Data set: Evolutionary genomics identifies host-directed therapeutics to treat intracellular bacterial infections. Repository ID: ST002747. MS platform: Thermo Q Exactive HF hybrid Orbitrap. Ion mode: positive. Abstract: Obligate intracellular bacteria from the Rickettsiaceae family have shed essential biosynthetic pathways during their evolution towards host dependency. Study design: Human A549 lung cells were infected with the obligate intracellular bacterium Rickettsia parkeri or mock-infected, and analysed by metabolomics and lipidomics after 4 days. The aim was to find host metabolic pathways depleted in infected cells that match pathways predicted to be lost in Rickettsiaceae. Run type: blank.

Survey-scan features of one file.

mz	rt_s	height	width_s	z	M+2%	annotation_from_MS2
90.0081	62	2.9e6	2	-	-
91.5046	62	2.3e6	2	-	-
182.9618	62	1.9e6	2	-	-
89.0084	62	1.7e6	2	-	-
172.9563	63	1.6e7	21	-	-
111.0202	63	1.2e7	2	-	-
105.9538	63	1.0e7	3	-	-
174.9532	63	4.6e6	21	-	-
131.9298	63	3.2e6	2	-	-
120.1019	63	1.7e6	2	-	-
144.9820	63	4.1e8	2	1	46
98.5120	63	6.2e7	6	-	-
184.9854	63	5.8e7	20	1	41
287.8886	63	2.9e7	10	1	16
121.9661	63	1.6e7	2	-	-
143.9590	63	1.1e7	5	1	-
140.9957	63	8.2e6	16	1	39
123.9643	63	7.3e6	2	-	-
318.8864	63	5.9e6	16	-	-
112.0179	63	4.7e6	5	-	-
99.0137	63	3.3e6	5	-	-
188.9784	63	3.2e6	16	-	-
145.9790	63	2.9e6	2	-	-
123.0552	63	2.2e6	22	-	-
128.9507	63	2.0e6	7	-	-
291.8839	63	1.8e6	10	-	-
77.9987	63	1.8e6	5	-	-
161.9694	63	1.8e6	7	-	-
110.0200	63	5.8e7	8	-	-
305.8991	63	9.8e6	9	1	20
359.8184	63	6.2e6	14	-	-
97.5144	63	4.4e6	5	1	-
285.8932	63	4.2e6	7	-	-
109.0224	63	3.6e6	16	1	-
505.7489	63	3.1e6	8	1	41
405.8239	63	2.9e6	14	1	-
464.7222	63	2.2e6	3	-	-
415.2110	63	1.8e6	2	-	-
364.7972	63	1.8e6	6	1	106
228.1957	64	3.7e7	2	1	-	C13H26NO2+
111.0202	64	1.3e7	3	-	-
190.1259	64	8.7e6	3	-	-	C9H20NOS+
141.9833	64	7.3e6	19	1	-
249.1695	64	7.1e6	2	1	-
266.1960	64	5.2e6	2	1	-
110.5218	64	4.7e6	12	-	-
432.2378	64	4.5e6	2	1	-
196.0479	64	2.4e6	16	2	-
231.1588	64	1.9e6	2	-	-
97.9687	64	1.1e7	5	-	-
118.0651	64	5.4e6	25	-	-
279.0931	64	4.0e6	2	1	-
202.1800	65	7.0e6	2	1	-
280.1752	65	1.9e6	2	-	-
191.1282	65	1.7e6	3	-	-
182.9850	66	2.0e8	30	1	-
328.9151	66	3.6e7	16	1	21
139.9878	66	2.0e7	14	1	-
200.1644	66	8.5e6	2	1	-	C11H22NO2+
384.2953	66	8.1e6	2	1	-
326.9198	66	4.7e6	16	3	-
214.1800	66	4.0e6	3	1	-
227.2004	66	3.0e6	2	-	-
407.8243	66	3.0e6	14	-	-
332.9104	66	2.7e6	16	-	-
228.0074	66	2.0e6	17	-	-
138.9953	66	2.0e7	14	-	-
154.9902	66	1.4e7	18	1	6
180.9897	66	1.2e7	31	-	-
224.0115	66	5.0e6	19	1	104
169.9772	66	2.8e6	18	-	-
100.0757	66	2.6e6	12	-	-
211.1327	66	1.7e6	4	-	-
181.0144	66	1.7e6	4	-	-
433.8188	66	1.7e6	15	-	-
309.2270	66	2.8e7	2	1	-
326.2535	67	2.4e7	2	1	2
251.1852	67	1.2e8	3	1	1	C12H27O5+
98.5120	67	3.1e7	3	-	-
268.2117	67	6.7e6	3	1	-
273.1670	67	5.9e6	2	1	-
255.2065	68	2.1e6	2	-	-
341.2797	68	3.4e7	2	1	2	CUDA (internal standard), C19H36N2O3 [M+H]+
113.9637	69	1.3e7	3	-	-
135.1015	69	2.1e6	3	-	-
172.1331	69	6.8e6	2	1	-	C9H18NO2+
254.1596	69	3.9e6	2	-	-	C10H24NO6+
199.1692	69	2.4e6	2	1	-
116.0706	69	2.3e6	3	-	-
218.1386	69	2.2e6	2	-	-
320.8842	69	1.9e6	16	-	-
237.1331	69	1.6e6	2	-	-
186.1488	69	2.6e6	3	1	-
179.1277	69	2.1e6	2	-	-
98.5120	70	2.6e7	2	-	-
483.3763	70	2.4e6	2	2	-
223.1539	70	3.4e6	2	-	-
240.1804	70	3.2e6	2	-	-
284.1701	70	2.0e6	2	-	-
141.9586	71	4.5e7	4	-	-
505.3896	71	2.1e6	2	2	-
477.3007	71	1.6e6	3	2	-
237.1695	72	5.7e6	3	1	-	C11H25O5+
193.1434	72	1.4e7	2	1	-	C9H21O4+
527.4026	72	3.1e6	2	2	-
491.3739	72	1.7e6	2	2	-
210.1699	73	5.0e6	2	1	-	C9H24NO4+
499.3138	73	3.2e6	2	2	-
215.1253	73	2.1e6	2	-	-
98.5120	73	2.4e7	2	-	-
216.1957	73	4.2e6	2	1	-
513.3871	73	2.1e6	2	2	-
181.0259	73	4.7e6	2	-	-
521.3270	73	3.8e6	2	2	-
549.4157	73	3.8e6	2	2	-
198.0524	73	3.0e6	2	-	-
217.1797	73	1.8e6	4	-	-
460.2937	73	1.7e6	2	-	-
129.9586	73	1.7e6	20	-	-
110.0200	74	5.1e7	6	-	-
111.0202	74	1.1e7	6	-	-
254.1596	74	1.6e6	2	-	-
98.5120	74	2.5e7	3	-	-
535.3999	74	2.0e6	2	2	-
141.9585	74	4.5e7	2	-	-
209.1382	74	1.5e7	2	1	-	C9H21O5+
113.9637	74	1.1e7	7	-	-
226.1647	74	1.1e7	2	1	-
97.9688	74	7.0e6	9	-	-
110.5218	74	4.4e6	15	-	-
571.4287	74	3.3e6	2	2	-
543.3399	74	3.1e6	2	2	-
89.5067	75	5.9e6	6	-	-
447.2824	75	2.6e6	2	2	-
268.1753	75	4.6e6	2	1	-	C11H26NO6+
557.4132	75	2.0e6	2	2	-
593.4418	76	2.4e6	2	2	-
110.0200	76	4.6e7	9	-	-
270.1909	76	6.5e6	2	1	-
565.3530	76	2.2e6	3	2	-
253.1644	76	1.8e6	2	-	-
548.3460	76	1.8e6	2	-	-
215.9783	77	5.7e6	2	-	-	C7H6NO3S2+
351.9505	77	3.1e6	2	-	-
469.2957	77	3.1e6	3	2	-
233.0048	77	2.0e6	2	-	-
449.1554	77	2.0e6	4	-	-
615.4550	77	2.3e6	2	2	-
579.4262	77	1.9e6	2	2	-
98.5120	77	2.3e7	2	-	-
116.0706	78	3.6e6	3	1	-
223.1539	78	6.2e6	3	1	-
396.9026	78	5.1e6	2	1	26
250.9724	78	4.8e6	2	-	-
188.1644	78	2.1e6	2	-	-
80.0495	78	1.9e6	9	1	-
176.0916	78	1.7e6	3	-	-
244.1907	79	3.9e7	2	1	1	C13H26NO3+
226.1801	79	1.9e7	2	1	-
112.1120	79	5.8e6	23	-	-	C7H14N+
74.0964	79	4.5e6	4	-	-
491.3088	79	3.1e6	2	2	-
637.4679	79	2.9e6	2	2	-
601.4394	79	2.6e6	2	2	-
213.9827	79	2.4e6	18	-	-
134.0634	79	6.4e6	3	1	-	C5H12NOS+
609.3792	79	1.8e6	2	2	-
623.4524	79	1.8e6	2	2	-
165.0480	80	2.7e6	2	1	-	C8H9N2S+
513.3218	80	2.4e6	2	2	-
659.4811	80	1.7e6	2	2	-
98.5120	80	1.9e7	2	-	-
74.0964	81	4.1e6	2	-	-
114.0913	81	7.7e6	2	1	-
374.0828	81	2.4e6	2	-	-
535.3348	81	2.3e6	2	2	-
230.1749	81	4.1e6	2	1	-	C12H24NO3+
212.1643	81	2.3e6	2	1	-
557.3479	81	2.1e6	2	2	-
579.3611	82	1.6e6	2	2	-
189.1484	82	1.6e7	2	1	-	C10H21O3+
171.1378	82	1.2e7	2	1	-	C10H19O2+
216.1593	82	3.6e6	2	-	-
198.1487	82	3.1e6	1	-	-
100.0757	82	2.8e6	26	-	-
284.0577	82	1.9e6	2	-	-
209.1382	83	9.4e6	2	-	-	C9H21O5+
170.1174	83	6.9e6	2	-	-
188.1280	83	5.1e6	2	-	-
238.1647	83	4.5e6	2	-	-
287.0804	83	1.7e6	1	-	-
116.0818	83	1.6e6	2	-	-
133.0759	83	1.9e8	2	1	-	C8H9N2+
368.4248	83	4.0e6	2	-	-
269.2949	83	2.2e6	1	-	-
332.3308	83	1.9e6	1	-	-
89.5067	83	7.6e6	4	-	-
200.9956	83	2.8e6	3	-	-
304.2996	83	2.5e6	2	-	-
284.3309	83	2.3e6	2	-	-
